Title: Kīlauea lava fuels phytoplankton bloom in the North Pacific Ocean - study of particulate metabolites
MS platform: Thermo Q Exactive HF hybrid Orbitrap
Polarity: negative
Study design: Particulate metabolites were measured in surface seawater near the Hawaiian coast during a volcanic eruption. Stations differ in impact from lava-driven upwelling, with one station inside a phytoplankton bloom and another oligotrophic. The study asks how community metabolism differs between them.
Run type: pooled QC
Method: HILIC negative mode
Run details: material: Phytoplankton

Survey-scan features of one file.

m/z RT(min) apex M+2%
60.9667 7.10 1.7e5 -
61.0168 7.10 1.1e5 -
83.0239 7.12 3.0e5 -
208.9342 7.12 2.5e5 -
107.0352 7.12 2.1e5 -
109.0396 7.12 1.3e5 -
137.0265 7.12 7.2e4 -
292.8919 7.13 1.4e5 -
128.0342 7.13 8.1e4 -
60.9793 7.16 1.2e5 -
286.9125 7.18 6.7e4 -
224.0448 7.18 5.9e4 -
426.8389 7.21 9.5e4 -
377.1428 7.21 6.6e4 -
173.9568 7.22 2.7e5 -
140.0707 7.22 8.4e4 -
134.9808 7.24 7.5e4 -
170.0816 7.24 5.7e4 -
176.8946 7.25 6.5e4 -
95.9749 7.27 7.8e4 -
115.0390 7.27 6.0e4 -
174.9541 7.29 1.9e5 -
117.0910 7.29 7.3e4 -
152.9703 7.29 5.9e4 -
137.0266 7.32 8.3e4 -
190.9745 7.32 7.5e4 -
164.0346 7.33 1.8e5 -
256.0862 7.33 1.5e5 -
102.9876 7.33 1.1e5 -
174.9615 7.33 5.3e4 -
119.0339 7.35 8.0e4 -
136.9358 7.35 7.9e4 -
227.2014 7.36 1.0e5 -
61.0092 7.36 9.5e4 -
273.8913 7.36 9.0e4 -
238.1086 7.38 7.3e4 -
133.9842 7.39 9.3e4 -
280.2652 7.39 7.4e4 -
61.0269 7.41 2.1e5 -
311.1690 7.41 6.5e4 -
116.0706 7.42 2.5e5 -
125.8989 7.42 1.5e5 -
116.9490 7.42 7.6e4 -
178.0716 7.44 9.4e4 -
428.8370 7.44 7.7e4 -
106.9797 7.45 2.9e5 -
61.0272 7.45 2.4e5 -
61.0169 7.45 1.9e5 -
95.9830 7.45 1.7e5 -
60.9741 7.45 1.5e5 -
60.9667 7.47 1.4e5 -
128.9929 7.47 1.1e5 -
134.8937 7.47 6.4e4 -
84.0079 7.48 9.7e4 -
125.9897 7.50 1.0e5 -
123.9011 7.53 2.9e5 -
227.7152 7.53 1.4e5 -
131.0834 7.53 1.3e5 -
235.9536 7.53 1.2e5 -
298.9569 7.53 1.2e5 -
151.0617 7.54 1.4e5 -
136.9357 7.57 7.3e4 -
61.0047 7.60 1.2e5 -
155.9461 7.62 1.8e5 -
60.9571 7.62 1.8e5 -
72.9919 7.62 1.6e5 -
210.9315 7.63 1.3e5 -
426.8390 7.63 1.0e5 -
116.9489 7.63 8.8e4 -
162.0414 7.65 2.0e5 -
61.0094 7.65 1.3e5 -
60.9741 7.65 9.9e4 -
107.9331 7.65 7.8e4 -
137.0266 7.65 6.5e4 -
168.0494 7.67 2.4e5 -
134.8937 7.67 7.1e4 -
227.2013 7.68 9.3e4 -
117.0183 7.68 6.4e4 -
293.1766 7.70 1.2e5 -
139.0156 7.71 2.7e5 -
60.9783 7.74 1.3e5 -
292.8917 7.74 1.1e5 -
154.0865 7.74 8.8e4 -
155.0012 7.74 5.3e4 -
171.1384 7.78 1.0e5 -
61.0362 7.79 1.5e5 -
192.9507 7.79 9.2e4 -
98.0236 7.79 7.4e4 -
60.9670 7.81 1.4e5 -
148.1123 7.81 1.1e5 -
265.1483 7.82 1.0e5 -
152.9703 7.82 8.5e4 -
61.0037 7.84 1.3e5 -
140.0707 7.85 9.7e4 -
338.9096 7.85 8.6e4 -
150.9372 7.85 6.8e4 -
60.9803 7.87 1.6e5 -
267.0739 7.88 1.6e5 -
214.0809 7.90 2.4e5 -
224.0447 7.91 5.8e4 -
61.0170 7.95 1.5e5 -
63.9995 7.95 7.8e4 -
148.1123 7.95 7.0e4 -
242.1035 7.95 6.1e4 -
102.0549 7.96 1.8e5 -
191.9753 7.96 7.7e4 -
115.0390 7.96 5.7e4 -
99.9246 7.99 2.3e5 -
82.9529 7.99 1.3e5 -
228.0700 7.99 9.5e4 -
136.0394 7.99 7.7e4 -
338.9101 8.01 6.6e4 -
167.0535 8.01 6.6e4 -
60.9738 8.02 1.3e5 -
136.9571 8.02 6.6e4 -
326.0617 8.02 6.5e4 -
227.7204 8.04 9.7e4 -
325.1846 8.04 8.8e4 -
154.0865 8.04 5.9e4 -
60.8694 8.05 2.8e5 -
116.9490 8.05 1.0e5 -
129.0911 8.05 8.8e4 -
155.9996 8.07 1.2e5 -
311.1689 8.07 9.6e4 -
235.9537 8.08 1.4e5 -
196.9030 8.08 1.2e5 -
107.9331 8.10 7.7e4 -
140.9646 8.12 9.5e4 -
137.0265 8.12 5.1e4 -
133.9842 8.13 1.6e5 -
156.9433 8.13 1.1e5 -
95.9750 8.13 7.6e4 -
336.3275 8.13 5.5e4 -
268.0714 8.15 2.0e5 -
60.9742 8.15 1.1e5 -
212.9375 8.15 7.5e4 -
98.0236 8.15 6.9e4 -
171.1384 8.16 9.3e4 -
273.8912 8.16 8.3e4 -
87.0076 8.16 6.2e4 -
60.9784 8.18 8.4e4 -
242.0785 8.18 8.0e4 -
428.8373 8.18 6.9e4 -
293.1767 8.19 8.0e4 -
125.8989 8.21 1.6e5 -
338.9100 8.21 8.5e4 -
148.1123 8.21 6.7e4 -
61.0040 8.22 1.1e5 -
192.9718 8.22 9.3e4 -
156.9956 8.22 8.8e4 -
346.8722 8.24 1.5e5 -
132.0557 8.24 9.3e4 -
192.9507 8.24 7.9e4 -
89.0232 8.25 1.1e5 -
167.0534 8.25 6.1e4 -
190.9744 8.27 1.5e5 -
242.1036 8.27 8.1e4 -
60.9474 8.32 1.7e5 -
348.8700 8.32 1.1e5 -
227.2014 8.32 1.0e5 -
206.9522 8.33 9.3e4 -
60.9740 8.33 8.6e4 -
61.0358 8.35 1.5e5 -
101.0233 8.35 1.3e5 -
61.0050 8.36 8.1e4 -
133.0147 8.38 1.5e5 -
115.0390 8.38 1.0e5 -
330.8619 8.41 1.9e5 -
256.0861 8.41 1.6e5 -
190.0215 8.41 1.2e5 -
160.0971 8.42 1.8e5 -
293.1766 8.42 5.3e4 -
139.0156 8.44 1.2e5 -
138.0188 8.44 8.2e4 -
258.7826 8.45 1.2e5 -
260.7806 8.45 6.7e4 -
332.8598 8.47 2.7e5 -
294.6911 8.48 2.8e5 -
307.6778 8.48 2.4e5 -
196.8975 8.50 8.7e4 -
256.7839 8.50 5.5e4 -
60.9743 8.51 9.7e4 -
218.8961 8.51 9.1e4 -
60.9570 8.53 1.6e5 -
61.0274 8.53 1.4e5 -
243.7656 8.53 8.0e4 -
152.9704 8.53 6.1e4 -
223.8936 8.54 1.3e5 -
308.6765 8.54 1.1e5 -
227.7206 8.56 1.1e5 -
60.9795 8.56 9.0e4 -
60.9666 8.57 1.2e5 -
256.8791 8.59 1.0e5 -
221.8956 8.61 2.4e5 -
61.0033 8.61 1.8e5 -
292.0051 8.61 1.6e5 -
182.8398 8.61 1.0e5 -
61.0096 8.64 1.1e5 -
124.1209 8.64 8.8e4 -
176.8491 8.67 1.7e5 -
80.9291 8.67 1.0e5 -
348.7067 8.67 1.0e5 -
61.0169 8.68 2.2e5 -
322.7273 8.70 2.6e5 -
386.6412 8.70 1.6e5 -
198.8247 8.70 1.1e5 -
129.0912 8.70 6.9e4 -
136.9085 8.71 1.1e5 -
80.7285 8.71 8.8e4 -
318.7317 8.71 7.9e4 -
306.6784 8.73 2.0e5 -
227.7165 8.73 1.5e5 -
60.9741 8.73 1.2e5 -
268.7397 8.73 8.8e4 -
226.7607 8.75 2.1e5 -
60.9673 8.75 1.2e5 -
60.9566 8.76 2.0e5 -
346.7088 8.76 1.4e5 -
80.9022 8.76 1.2e5 -
258.8137 8.78 2.4e5 -
200.8226 8.78 2.2e5 -
202.8204 8.78 1.6e5 -
278.7164 8.78 1.5e5 -
324.7253 8.78 1.4e5 -
323.7284 8.78 1.1e5 -
218.8959 8.78 1.1e5 -
320.7294 8.79 2.4e5 -
384.6432 8.79 2.4e5 -
444.5607 8.79 1.2e5 -
258.7827 8.79 8.5e4 -
61.0359 8.81 1.7e5 -
255.8818 8.81 1.5e5 -
382.6453 8.81 1.5e5 -
178.8477 8.81 1.4e5 -
81.1034 8.81 9.8e4 -
171.1383 8.81 9.0e4 -
448.5569 8.83 2.4e5 -
253.8838 8.83 1.4e5 -
177.8689 8.83 1.2e5 -
214.0799 8.84 2.6e5 -
450.5548 8.84 1.5e5 -
290.0071 8.84 1.4e5 -
280.7143 8.84 1.4e5 -
138.9064 8.84 1.3e5 -
219.8977 8.84 1.1e5 -
303.8867 8.84 9.1e4 -
446.5589 8.86 2.0e5 -
61.0273 8.86 1.8e5 -
428.6326 8.86 8.8e4 -
155.0012 8.87 2.0e5 -
243.7658 8.87 1.3e5 -
96.9837 8.87 1.2e5 -
227.7161 8.89 1.4e5 -
228.0700 8.90 9.7e4 -
117.0397 8.92 1.5e5 -
78.9307 8.92 1.0e5 -
256.8791 8.92 8.3e4 -
256.8157 8.93 1.3e5 -
223.8937 8.95 1.0e5 -
198.8246 8.95 7.7e4 -
60.8694 8.97 2.7e5 -
303.8870 8.97 1.0e5 -
196.8975 8.97 7.9e4 -
295.6896 8.98 2.4e5 -
214.0811 9.00 3.0e5 -
308.6764 9.00 1.1e5 -
116.9490 9.00 7.4e4 -
187.0831 9.01 1.0e5 -
171.8470 9.03 2.7e5 -
304.6806 9.04 2.3e5 -
138.0188 9.04 9.6e4 -
61.0085 9.04 9.2e4 -
111.0189 9.04 7.1e4 -
256.7845 9.04 6.5e4 -
258.7824 9.06 1.1e5 -
171.1383 9.06 7.8e4 -
61.0168 9.09 9.0e4 -
60.9474 9.11 1.7e5 -
61.0358 9.11 1.5e5 -
60.9796 9.11 1.1e5 -
152.9704 9.11 8.9e4 -
79.9561 9.11 8.2e4 -
107.0352 9.11 7.8e4 -
118.9652 9.11 7.7e4 -
336.3281 9.11 6.2e4 -
104.9852 9.14 8.2e4 -
61.0271 9.15 1.4e5 -
98.0236 9.15 7.4e4 -
61.0368 9.15 6.8e4 -
133.0173 9.15 6.2e4 -
560.8764 9.17 1.7e5 -
239.1401 9.17 9.6e4 -
121.0990 9.17 6.5e4 -
148.1124 9.17 5.6e4 -
114.0550 9.18 1.3e5 -
60.9741 9.18 7.7e4 -
227.2013 9.18 5.9e4 -
201.1126 9.18 4.4e4 -
206.9522 9.20 1.6e5 -
160.9785 9.20 1.1e5 -
85.0283 9.20 1.1e5 -
282.0847 9.20 8.8e4 -
130.9827 9.20 8.2e4 -
87.0440 9.21 2.2e5 -
192.9718 9.21 1.1e5 -
116.9490 9.21 8.0e4 -
135.9603 9.21 7.6e4 -
102.0549 9.23 1.2e5 -
257.7340 9.23 1.1e5 -
283.6295 9.23 7.3e4 -
190.9745 9.24 2.4e5 -
134.9809 9.24 2.2e5 -
154.9465 9.24 2.2e5 -
165.0186 9.24 1.6e5 -
170.9962 9.24 1.2e5 -
72.9919 9.24 7.0e4 -
214.8326 9.24 6.8e4 -
133.9842 9.26 2.3e5 -
121.0285 9.26 1.5e5 -
60.9570 9.26 1.5e5 -
107.0352 9.26 1.4e5 -
259.7316 9.26 1.1e5 -
137.9397 9.26 1.0e5 -
239.1131 9.26 5.3e4 -
148.9610 9.27 2.6e5 -
214.0812 9.27 2.2e5 -
178.8147 9.27 1.8e5 -
350.8676 9.27 1.2e5 -
127.8963 9.27 1.2e5 -
191.9752 9.27 1.0e5 -
215.7811 9.27 9.1e4 -
140.9646 9.27 7.8e4 -
60.9784 9.27 7.0e4 -
117.9276 9.27 6.7e4 -
195.9055 9.27 6.4e4 -
211.2814 9.27 4.6e4 -
211.7861 9.29 1.1e5 -
228.0701 9.29 7.0e4 -
87.0076 9.29 5.1e4 -
61.0269 9.30 1.8e5 -
213.7836 9.30 1.4e5 -
242.1036 9.30 5.6e4 -
174.9404 9.32 9.6e4 -
125.8992 9.34 2.5e5 -
60.9666 9.34 1.4e5 -
173.8282 9.34 1.2e5 -
61.0359 9.34 1.1e5 -
170.8326 9.35 1.8e5 -
180.8125 9.35 5.5e4 -
155.9996 9.37 1.1e5 -
176.8167 9.37 9.8e4 -
72.9919 9.37 8.1e4 -
115.0390 9.37 6.8e4 -
106.0399 9.38 2.5e5 -
414.1639 9.38 7.4e4 -
61.0041 9.41 1.2e5 -
174.8283 9.41 5.3e4 -
60.9738 9.43 1.2e5 -
172.8298 9.43 1.1e5 -
208.9402 9.44 8.4e4 -
210.9377 9.44 7.2e4 -
168.8355 9.46 1.1e5 -
166.9273 9.46 7.7e4 -
84.0079 9.46 5.9e4 -
253.0931 9.47 2.1e5 -
94.9239 9.47 1.9e5 -
137.8909 9.49 1.1e5 -
150.9496 9.50 1.9e5 -
138.8592 9.50 1.1e5 -
138.8744 9.50 4.5e4 -
112.9982 9.50 4.3e4 -
141.0660 9.52 1.9e5 -
215.0327 9.52 1.4e5 -
291.0671 9.52 1.1e5 -
289.0700 9.55 2.9e5 -
60.8694 9.55 2.3e5 -
115.0391 9.55 8.1e4 -
102.0549 9.55 5.7e4 -
60.9666 9.56 7.4e4 -
130.9563 9.56 6.4e4 -
164.8390 9.58 2.4e5 -
152.9469 9.58 1.1e5 -
228.9044 9.58 8.3e4 -
212.8725 9.58 5.9e4 -
168.8316 9.58 5.6e4 -
180.0661 9.58 5.6e4 -
244.8734 9.58 4.2e4 -
162.8418 9.60 2.6e5 -
60.9474 9.60 1.3e5 -
190.9000 9.60 7.1e4 -
151.9505 9.60 4.8e4 -
166.8349 9.63 1.3e5 -
226.9069 9.63 6.8e4 -
98.0236 9.63 4.6e4 -
61.0271 9.64 1.1e5 -
84.0079 9.64 5.7e4 -
195.8107 9.67 2.8e5 -
162.8383 9.67 2.4e5 -
156.9111 9.67 2.2e5 -
160.8413 9.67 2.0e5 -
